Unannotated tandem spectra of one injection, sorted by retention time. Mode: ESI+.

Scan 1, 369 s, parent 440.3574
{"mz": [440.355, 438.186, 437.195, 425.175, 424.327, 423.328, 419.171, 406.300, 402.151, 401.143, 387.122, 383.189, 379.296, 373.173, 371.152, 362.232, 362.206, 359.129, 351.207, 343.230, 325.242, 315.168, 306.274, 283.164, 272.065, 254.996, 195.164, 189.129, 177.106, 162.968, 146.808, 133.083, 109.104, 80.949], "h": [400, 206, 277, 354, 728, 999, 200, 290, 335, 284, 245, 406, 290, 322, 387, 122, 226, 290, 496, 226, 187, 412, 251, 251, 277, 329, 258, 329, 206, 419, 187, 290, 348, 329]}

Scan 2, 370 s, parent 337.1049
{"mz": [337.102, 335.176, 321.303, 321.260, 280.887, 258.899, 255.170, 236.901, 229.157, 224.230, 224.129, 215.080, 199.043, 123.115], "h": [999, 247, 66, 247, 102, 217, 319, 331, 36, 108, 241, 259, 253, 373]}

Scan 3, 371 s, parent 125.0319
{"mz": [125.034, 118.040, 102.035, 100.067], "h": [624, 107, 838, 999]}

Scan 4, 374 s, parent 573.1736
{"mz": [573.172, 569.330, 527.978, 507.955, 501.292, 485.322, 477.037, 470.279, 458.409, 457.294, 457.219, 451.219, 451.138, 439.156, 423.063, 403.276, 397.235, 371.165, 370.363, 365.045, 344.738, 339.030, 321.239, 272.925, 260.129, 243.106, 242.917, 233.083, 227.212, 208.142, 203.037, 193.081, 179.109, 147.081, 125.100, 102.074], "h": [999, 113, 120, 92, 126, 109, 87, 96, 116, 85, 94, 100, 150, 98, 85, 111, 92, 113, 98, 98, 131, 94, 150, 98, 102, 140, 87, 133, 111, 148, 109, 102, 111, 116, 100, 146]}

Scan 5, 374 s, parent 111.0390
{"mz": [100.033, 99.950, 99.014, 87.001], "h": [999, 520, 746, 535]}

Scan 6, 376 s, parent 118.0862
{"mz": [118.087, 108.314], "h": [999, 175]}

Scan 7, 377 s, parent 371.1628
{"mz": [371.161, 355.657, 355.046, 353.654, 351.742, 348.202, 345.765, 333.235, 326.932, 286.126, 279.237, 278.785, 268.262, 221.115, 211.202, 177.019], "h": [999, 132, 151, 155, 106, 132, 185, 170, 196, 234, 204, 121, 158, 102, 222, 121]}

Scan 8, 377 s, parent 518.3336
{"mz": [516.273, 515.329, 508.026, 499.056, 499.002, 498.505, 457.214, 451.193, 440.383, 439.397, 438.382, 423.349, 422.360, 421.355, 420.735, 389.178, 382.901, 379.249, 376.197, 371.166, 363.433, 363.346, 349.171, 321.175, 320.865, 314.226, 311.185, 271.122, 181.035, 152.099, 147.119, 133.089, 113.131, 90.063], "h": [113, 101, 183, 107, 168, 119, 107, 110, 116, 140, 403, 150, 156, 999, 122, 159, 131, 162, 205, 122, 67, 168, 144, 156, 134, 67, 110, 140, 131, 134, 177, 202, 153, 165]}

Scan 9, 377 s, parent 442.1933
{"mz": [440.169, 439.856, 438.186, 438.144, 437.233, 437.190, 433.132, 427.268, 427.100, 424.159, 421.188, 420.450, 420.181, 419.172, 407.198, 405.339, 401.171, 395.264, 394.088, 385.188, 377.181, 363.310, 321.681, 315.994, 310.926, 300.020, 291.199, 277.007, 274.089, 258.998, 209.104, 203.131, 197.129, 195.119, 177.111, 114.092], "h": [475, 300, 999, 350, 524, 791, 216, 416, 358, 491, 408, 391, 758, 408, 533, 333, 266, 408, 200, 366, 366, 275, 133, 341, 400, 433, 658, 316, 108, 341, 400, 350, 583, 608, 500, 450]}

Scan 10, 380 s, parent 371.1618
{"mz": [371.164, 369.430, 368.979, 366.155, 347.205, 346.224, 335.285, 289.204, 262.923, 228.991, 158.963, 157.166, 107.070], "h": [999, 151, 91, 154, 182, 231, 144, 147, 189, 249, 161, 189, 147]}

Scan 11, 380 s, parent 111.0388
{"mz": [109.021, 102.039, 88.022, 79.018], "h": [851, 959, 999, 797]}

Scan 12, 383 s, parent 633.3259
{"mz": [633.321, 631.024, 615.391, 597.120, 596.042, 595.401, 587.849, 587.742, 565.111, 563.132, 554.430, 550.062, 547.291, 523.329, 517.289, 513.366, 509.403, 509.057, 499.104, 484.324, 468.354, 443.323, 425.183, 419.106, 406.913, 387.133, 385.153, 371.156, 354.877, 353.216, 344.159, 343.223, 163.154, 149.098, 147.117, 117.090], "h": [999, 264, 328, 185, 221, 185, 300, 250, 200, 285, 214, 264, 193, 293, 328, 243, 250, 371, 157, 321, 271, 328, 235, 271, 314, 321, 293, 378, 271, 421, 300, 221, 392, 450, 271, 257]}

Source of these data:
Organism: Homo sapiens
Acquired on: maXis
Treatment: personal products before study
Time: week 0.5
Method: C18 positive ESI, maXis Q-TOF
Material: skin swab, Armpit
Clinical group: healthy
Title: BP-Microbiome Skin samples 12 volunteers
